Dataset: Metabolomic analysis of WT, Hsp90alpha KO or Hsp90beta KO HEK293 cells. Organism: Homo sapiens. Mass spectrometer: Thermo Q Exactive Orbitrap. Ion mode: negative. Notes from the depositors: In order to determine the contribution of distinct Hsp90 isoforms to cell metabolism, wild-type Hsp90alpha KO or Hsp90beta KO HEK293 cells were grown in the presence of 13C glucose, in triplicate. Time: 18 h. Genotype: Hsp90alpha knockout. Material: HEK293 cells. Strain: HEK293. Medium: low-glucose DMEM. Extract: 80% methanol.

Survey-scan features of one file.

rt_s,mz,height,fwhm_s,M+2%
638,662.108,1.2e6,15,14
640,119.035,4.5e6,21,-
640,138.020,3.0e6,7,-
641,92.034,1.6e6,26,-
641,189.079,1.1e6,12,-
641,187.072,9.5e5,14,-
641,104.039,4.5e5,13,-
642,313.135,2.2e7,14,2
642,307.115,1.8e7,14,2
642,349.111,4.3e6,14,34
642,105.039,3.7e6,14,-
642,343.091,3.3e6,14,32
642,312.131,1.3e6,14,-
642,142.009,1.2e6,14,-
642,72.009,5.2e5,17,-
643,107.045,3.6e6,14,-
643,140.012,3.4e6,14,-
643,112.986,2.0e6,8,-
644,104.035,7.0e7,9,1
644,96.970,5.8e6,38,-
644,165.040,9.1e5,18,-
644,318.076,8.2e5,12,-
646,154.062,2.5e6,14,-
646,161.994,5.4e5,12,-
647,305.045,4.2e6,24,4
647,174.088,3.9e6,12,-
647,98.967,1.9e6,32,-
647,131.083,9.2e5,12,-
647,231.098,5.6e5,24,-
648,276.085,3.1e6,11,-
648,270.065,2.3e6,11,-
648,210.065,8.6e5,13,39
650,112.999,6.4e5,70,-
652,242.097,1.2e7,9,3
652,236.077,9.3e6,9,3
652,278.074,4.6e6,9,33
652,272.054,3.3e6,9,32
652,116.035,1.4e6,12,-
652,118.042,1.4e6,9,-
652,241.094,6.4e5,9,-
653,346.056,4.0e6,16,11
653,272.108,2.2e6,13,2
653,266.088,1.8e6,13,-
653,292.080,9.7e5,13,-
653,351.072,7.2e5,15,-
654,130.087,1.2e6,14,-
654,286.060,8.3e5,12,-
655,138.020,3.6e6,25,-
655,328.115,4.9e5,11,-
656,92.034,1.6e6,5,-
656,201.071,6.7e5,14,-
656,256.009,4.4e5,14,-
657,254.012,5.8e5,13,-
659,218.035,4.5e7,14,32
659,437.078,1.3e6,12,66
659,620.149,8.8e5,12,71
660,168.043,5.6e7,14,1
660,401.101,3.5e6,12,30
660,584.170,6.9e5,13,36
660,122.985,5.1e5,14,-
661,242.080,7.9e7,14,1
661,425.146,1.4e6,11,-
661,130.087,1.2e6,8,-
661,78.959,9.0e5,9,-
662,228.064,3.3e6,14,-
662,129.056,8.0e5,39,-
663,75.009,7.5e5,97,-
664,306.091,6.6e5,15,-
666,489.142,3.2e6,13,4
666,154.027,2.6e6,14,-
666,130.087,1.2e6,6,-
667,247.032,4.5e5,15,-
668,306.076,1.5e8,15,4
668,89.024,3.7e6,72,-
668,272.089,8.8e5,16,-
669,796.240,7.2e5,12,18
669,149.056,6.2e5,5,-
670,119.035,6.1e6,33,-
670,92.034,1.5e6,23,-
670,613.165,1.3e6,12,10
671,88.004,1.1e6,219,-
674,112.986,1.8e6,35,-
674,328.058,4.5e5,38,-
676,329.112,3.6e6,13,14
677,152.002,2.0e6,6,-
677,147.043,1.7e6,14,-
677,132.030,1.4e6,4,-
677,293.099,1.0e6,12,21
677,476.165,5.4e5,11,28
679,146.046,4.5e8,12,12
679,128.035,2.4e7,20,9
679,102.056,2.0e6,12,-
679,151.062,6.7e5,12,-
680,150.059,2.7e6,12,-
680,130.087,1.3e6,6,-
681,292.080,2.5e7,13,4
681,286.060,2.0e7,13,4
681,146.041,2.7e6,8,-
681,146.053,2.7e6,5,13
681,152.002,2.3e6,8,-
681,291.077,1.5e6,13,-
681,315.081,1.3e6,13,30
681,168.025,1.3e6,11,-
681,314.119,1.2e6,8,-
681,599.167,1.2e6,14,8
681,166.018,1.2e6,12,-
681,308.098,1.0e6,8,-
681,146.055,9.0e5,11,-
681,146.058,4.9e5,8,-
682,593.146,8.8e5,13,-
682,475.146,4.5e5,15,-
683,130.087,1.5e6,37,-
683,101.024,9.3e5,26,-
683,129.056,8.8e5,387,-
683,74.025,5.7e5,7,-
684,89.024,3.4e6,11,-
684,135.040,1.4e6,5,-
684,160.061,7.2e5,12,-
686,138.020,3.9e6,15,-
686,92.034,1.4e6,7,-
687,301.065,8.6e5,17,23
689,315.096,9.2e5,13,8
689,382.550,8.9e5,15,-
689,267.072,6.6e5,14,-
690,138.020,3.7e6,5,-
690,88.040,2.1e6,7,5
691,132.030,1.9e8,15,8
691,135.040,5.3e6,15,1
691,141.017,1.8e6,7,-
691,115.004,1.7e6,11,-
691,118.051,1.1e6,14,-
691,115.040,8.3e5,167,-
691,218.067,8.1e5,14,-
691,255.233,5.6e5,412,-
693,287.050,1.9e6,12,-
693,133.027,7.0e5,17,-
694,88.040,2.1e6,11,5
695,302.099,1.4e6,14,-
695,116.072,8.7e5,7,-
695,239.067,4.9e5,13,-
696,179.056,5.6e7,14,1
696,225.062,3.6e6,14,3
696,89.024,3.2e6,9,-
696,87.009,7.3e5,186,-
696,132.037,5.4e5,17,-
696,74.025,5.3e5,12,-
697,239.077,1.0e8,14,2
697,92.034,1.4e6,11,-
697,161.045,1.2e6,21,-
697,110.985,6.2e5,12,-
699,215.033,1.5e7,18,33
699,231.062,7.9e6,12,6
699,273.038,1.1e6,12,-
699,433.086,8.0e5,11,19
699,291.049,4.8e5,9,-
700,300.049,1.6e7,11,4
701,188.056,2.4e7,12,6
701,261.073,4.0e6,12,30
701,306.069,1.8e6,11,-
702,474.149,7.8e5,13,-
702,243.062,6.5e5,12,-
702,155.002,5.2e5,48,-
703,468.129,6.9e5,14,-
704,162.041,7.8e5,13,-
704,145.051,6.3e5,21,-
706,119.035,6.9e6,34,-
706,89.024,3.3e6,39,-
706,141.017,2.2e6,41,-
706,118.051,9.7e5,144,-
707,314.119,2.2e6,12,12
707,308.099,1.8e6,12,14
707,92.034,1.3e6,14,-
708,237.055,1.2e6,13,6
708,233.078,5.1e5,11,-
708,522.116,4.9e5,8,-
709,243.042,7.4e5,8,-
709,258.038,5.0e5,12,-
711,443.127,6.1e5,8,7
711,465.109,5.2e5,8,-
711,203.067,5.0e5,27,-
712,221.060,3.4e7,13,5
712,174.017,1.4e6,11,-
712,393.074,6.5e5,8,-
712,78.959,6.0e5,5,-
712,396.084,5.5e5,8,-
713,171.006,1.8e6,12,4
713,253.050,5.0e5,11,-
714,432.096,1.8e6,11,-
715,157.123,4.4e5,417,-
717,138.020,3.9e6,17,-
717,346.054,4.5e5,11,15
720,174.041,1.7e8,13,6
720,130.051,3.2e6,15,5
720,114.020,1.2e6,19,-
720,92.035,1.2e6,9,-
720,156.030,8.8e5,8,-
720,349.089,6.0e5,12,11
720,178.054,5.3e5,14,-
721,421.064,9.1e6,12,3
721,385.077,1.6e6,12,6
